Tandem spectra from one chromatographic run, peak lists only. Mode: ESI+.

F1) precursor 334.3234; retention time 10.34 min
strong (>30%): 95.083 98.059 109.066 109.099 110.055 121.099 123.113 135.078 154.124 166.125

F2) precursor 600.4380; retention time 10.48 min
strong (>30%): 165.089 221.154
medium (5-30%): 119.084 183.118 203.144 222.158 247.168 287.201 340.235 440.293

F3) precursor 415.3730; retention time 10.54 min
strong (>30%): 151.075 191.106
medium (5-30%): 152.077 161.133 177.090 205.121 255.212 273.221
weak (<5%): 105.070 219.135

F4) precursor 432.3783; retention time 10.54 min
strong (>30%): 151.076 414.350
medium (5-30%): 150.066 152.077 165.088 177.093 191.105 192.110 205.118 415.348

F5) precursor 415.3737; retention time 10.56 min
strong (>30%): 151.075 191.106
medium (5-30%): 123.079 152.079 177.091 205.121
weak (<5%): 161.132 165.091 192.110 255.212

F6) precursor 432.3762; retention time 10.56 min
strong (>30%): 151.075 191.107 414.348
medium (5-30%): 150.067 152.082 192.107 415.353
weak (<5%): 153.086 177.092 205.122

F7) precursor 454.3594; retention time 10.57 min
strong (>30%): 172.050 190.054 305.286
medium (5-30%): 143.006 173.050 178.014 200.204 213.087 227.203 283.261

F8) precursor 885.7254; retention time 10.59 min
strong (>30%): 454.343 455.346
weak (<5%): 172.052 283.015 305.283 453.333 456.345 457.341 469.328 602.395

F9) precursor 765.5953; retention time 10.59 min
strong (>30%): 355.264 357.279
medium (5-30%): 309.258 337.252 339.273 356.267 358.282 373.274 729.544 730.547

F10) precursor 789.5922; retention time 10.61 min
strong (>30%): 787.545
medium (5-30%): 184.074 395.256 415.276
weak (<5%): 396.267 397.285 454.339 771.557 772.553 787.429

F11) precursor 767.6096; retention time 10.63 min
strong (>30%): 355.263 357.279
medium (5-30%): 247.170 309.258 337.253 339.270 356.267 358.282 373.275 729.540

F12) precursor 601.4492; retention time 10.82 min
strong (>30%): 165.090 221.153
medium (5-30%): 119.085 147.081 157.098 185.131 203.144 287.200 325.217 340.242

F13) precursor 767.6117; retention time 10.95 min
strong (>30%): 184.075 357.279
medium (5-30%): 203.181 215.180 243.209 247.169 249.184 261.182 339.272 358.283

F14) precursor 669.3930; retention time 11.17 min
strong (>30%): 306.279 307.285
medium (5-30%): 244.108 286.030 306.205 318.054 319.063 366.098 407.146 622.035

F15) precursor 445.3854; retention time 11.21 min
strong (>30%): 165.091 428.366
medium (5-30%): 136.087 164.083 166.094 177.089 191.108 203.107 205.122 429.371

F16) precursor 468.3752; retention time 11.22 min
strong (>30%): 186.065 305.279
medium (5-30%): 205.085

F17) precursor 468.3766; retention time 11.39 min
strong (>30%): 186.065
medium (5-30%): 160.077 179.005 184.892 187.069 189.017 204.074 267.118 305.283 306.288

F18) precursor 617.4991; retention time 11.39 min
strong (>30%): 393.968 455.988 475.996 477.985 540.011 558.017 615.463
medium (5-30%): 331.953 337.237 415.975

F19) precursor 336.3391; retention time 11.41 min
strong (>30%): 95.084 98.059 154.124 280.265
medium (5-30%): 99.064 112.076 126.095 128.105 198.223 281.267

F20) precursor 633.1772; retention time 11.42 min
strong (>30%): 225.061 285.006 299.066 300.061 301.054 355.068 356.071 357.066 358.072
medium (5-30%): 373.092

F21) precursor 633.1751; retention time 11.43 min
strong (>30%): 223.064 225.060 285.010 287.005 299.061 300.060 301.061 356.076 357.069 358.062

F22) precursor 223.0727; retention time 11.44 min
strong (>30%): 132.958 155.976 169.033 191.003 207.034 209.010 214.986
medium (5-30%): 137.962 171.009 178.959

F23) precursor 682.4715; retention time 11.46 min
strong (>30%): 109.101 187.148 189.164 201.163 203.180 215.177 405.349 423.363 527.392
medium (5-30%): 177.163

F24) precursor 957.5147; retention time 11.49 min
strong (>30%): 789.568 790.570
medium (5-30%): 103.055 194.119 790.491 791.541 911.467 912.477 913.464

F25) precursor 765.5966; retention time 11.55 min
strong (>30%): 184.074 355.262 357.279
medium (5-30%): 185.075 221.160 275.202 337.257 356.266 358.279 373.275

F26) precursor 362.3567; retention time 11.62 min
strong (>30%): 91.053 93.068 95.085 109.099 110.060 123.115 131.083 154.123 166.123 168.139

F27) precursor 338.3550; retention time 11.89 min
strong (>30%): 95.084 97.101 100.075 107.084 109.101 111.080 114.091 121.101 135.116 149.133

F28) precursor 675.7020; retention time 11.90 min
strong (>30%): 184.074 321.314 338.341
medium (5-30%): 121.101 135.117 139.112 149.132 303.306 322.320 339.344

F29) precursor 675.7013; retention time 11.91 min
strong (>30%): 184.072 321.314 338.341
medium (5-30%): 114.090 121.101 135.116 149.133 303.304 322.317 339.345

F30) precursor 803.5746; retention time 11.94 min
strong (>30%): 184.072 413.267
medium (5-30%): 301.142 414.270 415.271
weak (<5%): 184.191 189.009 302.144 540.519

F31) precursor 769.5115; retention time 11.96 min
strong (>30%): 184.073 491.262 519.289
medium (5-30%): 185.077 195.004 255.209 307.221 492.260 555.484 712.593

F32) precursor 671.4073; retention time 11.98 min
strong (>30%): 308.293
medium (5-30%): 184.074 286.025 288.020 309.297 318.051 346.082 364.091 366.100
weak (<5%): 320.048

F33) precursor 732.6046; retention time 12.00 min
strong (>30%): 184.074 339.270 414.298 415.307
medium (5-30%): 185.076 215.182 321.260 322.261 332.222 416.312

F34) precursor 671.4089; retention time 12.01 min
strong (>30%): 308.295
medium (5-30%): 184.069 286.027 309.299 318.055 320.053 346.080 364.097
weak (<5%): 308.250 365.104

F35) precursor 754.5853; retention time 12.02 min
strong (>30%): 184.073
weak (<5%): 185.082 392.283 473.206 627.543

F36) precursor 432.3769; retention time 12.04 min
strong (>30%): 151.075 164.081 191.106
medium (5-30%): 147.085 152.083 177.090 189.091 190.101 192.111 205.117

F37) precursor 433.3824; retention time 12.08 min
strong (>30%): 151.075 191.107
medium (5-30%): 135.081 152.082 164.084 177.090 189.090 192.110 205.126
weak (<5%): 295.304

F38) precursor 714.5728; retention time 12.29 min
strong (>30%): 262.252
medium (5-30%): 184.077 233.223 245.229 250.253 263.257 280.262 516.478 534.488 696.529

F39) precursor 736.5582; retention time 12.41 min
strong (>30%): 184.073
medium (5-30%): 184.895
weak (<5%): 150.057 155.051 185.075 204.180 219.061 379.300

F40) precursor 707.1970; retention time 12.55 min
strong (>30%): 184.073 593.452
medium (5-30%): 134.985 223.063 285.010 301.062 357.068 594.463 597.492 705.439

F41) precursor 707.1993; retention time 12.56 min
strong (>30%): 184.073 287.006 299.062 301.065 355.068 356.068 357.064 360.031 361.026 593.454

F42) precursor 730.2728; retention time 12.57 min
strong (>30%): 184.072
medium (5-30%): 95.086 134.979 223.074 239.094 359.030 360.021 451.225 617.449 619.478

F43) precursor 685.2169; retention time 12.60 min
strong (>30%): 167.054 223.064 225.042 285.009 299.062 355.070 356.071 359.031 571.473
medium (5-30%): 303.021

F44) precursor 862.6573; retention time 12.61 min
strong (>30%): 264.270 520.505
medium (5-30%): 252.271 265.269 282.281 283.021 490.490 502.488 521.509
weak (<5%): 284.004

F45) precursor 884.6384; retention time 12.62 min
strong (>30%): 305.980 882.494
medium (5-30%): 104.105 283.016 306.975 307.994

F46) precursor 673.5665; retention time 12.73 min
strong (>30%): 309.257 355.264
medium (5-30%): 163.148 215.177 227.144 245.153 310.263 337.253 338.255 356.265

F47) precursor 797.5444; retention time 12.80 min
strong (>30%): 184.071 519.293
medium (5-30%): 119.089 190.897 219.086 497.258 520.302 538.525 629.462

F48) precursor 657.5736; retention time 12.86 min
strong (>30%): 357.278
medium (5-30%): 121.101 135.118 149.133 181.120 201.169 215.183 247.170 283.263 358.283

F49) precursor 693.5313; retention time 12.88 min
strong (>30%): 155.018 190.902 321.241 322.236 355.266 395.254 552.528

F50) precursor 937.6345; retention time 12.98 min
strong (>30%): 103.039 284.815 347.082 659.356 660.371 681.352

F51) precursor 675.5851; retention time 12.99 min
strong (>30%): 184.074 357.279
medium (5-30%): 133.098 149.133 215.181 235.173 261.185 265.254 339.268 358.281

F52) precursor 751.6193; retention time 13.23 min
strong (>30%): 357.279 358.282
medium (5-30%): 135.115 161.129 235.175 243.216 247.171 261.184 339.263 359.277

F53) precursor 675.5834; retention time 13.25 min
strong (>30%): 357.279
medium (5-30%): 161.130 195.138 215.180 221.152 247.241 261.184 265.253 339.270 358.282

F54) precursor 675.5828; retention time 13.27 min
strong (>30%): 357.278
medium (5-30%): 215.179 247.168 261.184 265.255 275.200 283.263 311.273 339.267 358.282

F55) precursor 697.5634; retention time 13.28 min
strong (>30%): 190.904 261.228 323.259 397.266 573.489 574.498
medium (5-30%): 184.072 215.181 324.258 335.257

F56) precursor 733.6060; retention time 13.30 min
strong (>30%): 357.280 358.279 359.292
medium (5-30%): 135.118 149.129 184.070 221.157 263.204 341.285 360.300

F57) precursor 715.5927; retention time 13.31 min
strong (>30%): 357.281 358.283 359.295
medium (5-30%): 121.097 135.115 149.129 163.147 184.070 195.138 360.297

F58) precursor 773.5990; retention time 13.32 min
strong (>30%): 184.075 415.283
medium (5-30%): 124.082 175.132 357.279 358.282 416.291 433.284 606.410 607.433

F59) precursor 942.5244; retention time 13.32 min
strong (>30%): 773.570 774.575
medium (5-30%): 775.575 877.472 895.466
weak (<5%): 415.282 773.439 896.467

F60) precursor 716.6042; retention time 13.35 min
strong (>30%): 195.134 323.276 341.282 357.277 358.283 359.293 416.319 417.319
medium (5-30%): 135.117 184.069

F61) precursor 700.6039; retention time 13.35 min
strong (>30%): 264.269
medium (5-30%): 184.075 239.234 252.270 256.265 265.272 282.278 313.272 335.255 573.486

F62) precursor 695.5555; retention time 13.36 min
strong (>30%): 321.240 322.243
medium (5-30%): 133.066 134.983 190.904 208.912 261.224 264.258 414.299 573.485

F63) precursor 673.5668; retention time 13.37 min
strong (>30%): 299.257 357.279
medium (5-30%): 97.100 141.129 149.133 161.131 253.254 261.185 300.264 358.280

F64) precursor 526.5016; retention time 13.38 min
strong (>30%): 236.239
medium (5-30%): 79.054 142.941 224.237 237.242 254.245 490.469
weak (<5%): 197.075 225.243 491.467

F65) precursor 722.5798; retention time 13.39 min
strong (>30%): 148.997 573.489 595.469 599.498
medium (5-30%): 95.082 319.259 465.232 595.403 596.481 685.432

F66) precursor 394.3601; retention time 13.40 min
strong (>30%): 134.096 322.254
medium (5-30%): 195.117

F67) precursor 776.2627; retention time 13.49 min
strong (>30%): 223.064 299.062 355.070 359.029
medium (5-30%): 285.012 300.067 356.069 357.070 371.105 429.087

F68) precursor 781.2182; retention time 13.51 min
strong (>30%): 184.073
medium (5-30%): 299.062 355.069 357.068
weak (<5%): 185.077 285.009 301.061 356.066 359.028 361.026

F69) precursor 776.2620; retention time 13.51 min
strong (>30%): 223.063 299.062 355.070 356.070 359.028
medium (5-30%): 225.043 285.009 300.063 357.068 371.101

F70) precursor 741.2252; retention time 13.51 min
strong (>30%): 167.056 239.096 299.062 359.027
medium (5-30%): 225.043 281.051 300.063 344.976 355.071 415.036

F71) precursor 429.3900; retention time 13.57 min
strong (>30%): 165.091 205.120
medium (5-30%): 135.082 149.093 163.112 173.125 177.089 191.107 219.137 233.159

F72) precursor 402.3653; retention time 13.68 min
strong (>30%): 137.058 138.067 177.090
medium (5-30%): 123.043 136.051 137.030 150.068 163.077 178.098
weak (<5%): 107.050

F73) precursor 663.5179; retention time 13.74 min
strong (>30%): 421.267 422.273 576.459 577.465
medium (5-30%): 128.030 334.233 335.249 530.451 645.482 646.487

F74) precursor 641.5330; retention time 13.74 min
strong (>30%): 145.060 237.221 266.249 294.242
medium (5-30%): 106.048 163.073 238.228 312.254 381.270 399.285

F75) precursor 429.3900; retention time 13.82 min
strong (>30%): 165.092
medium (5-30%): 151.076 159.114 163.110 165.057 166.095 167.070 177.092 191.105 205.123

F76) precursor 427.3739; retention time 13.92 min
strong (>30%): 165.090
medium (5-30%): 137.096 139.072 149.098 163.110 164.083 177.092 189.127 191.108 205.122

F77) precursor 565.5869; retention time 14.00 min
strong (>30%): 282.279 310.311
medium (5-30%): 283.286 284.294 299.306 309.324 311.315 312.322 327.307 327.340

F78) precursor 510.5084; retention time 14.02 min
strong (>30%): 236.237 264.267
medium (5-30%): 224.233 237.241 252.267 254.241 256.264 265.275 282.278 283.266

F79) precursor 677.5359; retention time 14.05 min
strong (>30%): 435.279 590.471 659.493
medium (5-30%): 172.979 323.158 349.257 436.286 591.476 592.476 660.511

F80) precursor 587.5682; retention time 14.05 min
strong (>30%): 558.022 586.052
medium (5-30%): 413.976 559.028

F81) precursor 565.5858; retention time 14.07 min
strong (>30%): 282.279 310.310
medium (5-30%): 281.297 283.284 299.305 309.329 311.316 327.336
weak (<5%): 300.305 328.343

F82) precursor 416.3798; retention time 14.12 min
strong (>30%): 151.075
medium (5-30%): 119.085 123.082 150.066 152.081 177.090 191.106
weak (<5%): 173.095 192.114 205.117

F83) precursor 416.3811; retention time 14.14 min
strong (>30%): 151.074
medium (5-30%): 150.067 152.080 177.090 191.107
weak (<5%): 122.072 123.079 164.081 192.111 205.122

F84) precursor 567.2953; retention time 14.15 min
strong (>30%): 282.280 310.310
medium (5-30%): 236.237 281.294 283.282 299.305 309.325 311.314 327.337 438.346

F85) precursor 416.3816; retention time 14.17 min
strong (>30%): 151.075
medium (5-30%): 150.067 152.080 177.090 191.106
weak (<5%): 123.079 163.074 164.083 192.109 205.124

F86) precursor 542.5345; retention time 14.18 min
strong (>30%): 252.270 256.260 270.280 524.504 525.512
medium (5-30%): 253.270 271.284 272.256 283.264 311.293

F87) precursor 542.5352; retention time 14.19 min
strong (>30%): 252.269 270.279 524.503
medium (5-30%): 256.264 271.284 272.258 284.295 311.299 506.490 525.508

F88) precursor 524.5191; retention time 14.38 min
strong (>30%): 264.268
medium (5-30%): 252.270 265.274 282.279
weak (<5%): 96.074 97.102 242.252 253.270 266.279

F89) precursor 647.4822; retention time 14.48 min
strong (>30%): 147.116 291.118 347.178 441.292
medium (5-30%): 91.056 189.165 235.054 329.168 403.242 442.288

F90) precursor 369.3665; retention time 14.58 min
strong (>30%): 109.100 135.116 147.116 161.132
medium (5-30%): 95.085 105.069 107.085 133.100 149.129 175.146

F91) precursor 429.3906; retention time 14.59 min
strong (>30%): 165.090
medium (5-30%): 136.089 149.097 163.113 164.082 166.094 177.090 189.124 191.106 205.123

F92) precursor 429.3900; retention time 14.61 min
strong (>30%): 165.090
medium (5-30%): 149.093 163.112 164.083 166.094 175.109 177.090 191.107 205.122 219.139

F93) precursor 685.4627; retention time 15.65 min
strong (>30%): 343.224

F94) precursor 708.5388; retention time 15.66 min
strong (>30%): 495.263 551.328 607.389 663.452
medium (5-30%): 439.203 496.270 552.331 595.470 608.397 664.460

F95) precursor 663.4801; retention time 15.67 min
strong (>30%): 495.265
medium (5-30%): 383.138 439.198 440.203 496.266 497.277 551.329 552.331 607.389 608.397

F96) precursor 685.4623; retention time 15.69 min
strong (>30%): 685.434

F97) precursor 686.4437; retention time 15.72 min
strong (>30%): 685.435 686.439

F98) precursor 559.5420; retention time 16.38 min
strong (>30%): 353.175

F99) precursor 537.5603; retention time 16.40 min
strong (>30%): 282.278
medium (5-30%): 256.261 281.295 283.284 299.307 300.311 311.300
weak (<5%): 254.251 284.293 535.317

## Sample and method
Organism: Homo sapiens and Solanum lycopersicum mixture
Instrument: maXis
Study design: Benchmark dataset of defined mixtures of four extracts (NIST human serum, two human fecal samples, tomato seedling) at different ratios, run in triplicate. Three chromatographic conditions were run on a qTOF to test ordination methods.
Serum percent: 75
Material: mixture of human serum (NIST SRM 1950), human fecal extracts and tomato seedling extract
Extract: 70/30 methanol/water, SPE Oasis HLB
Data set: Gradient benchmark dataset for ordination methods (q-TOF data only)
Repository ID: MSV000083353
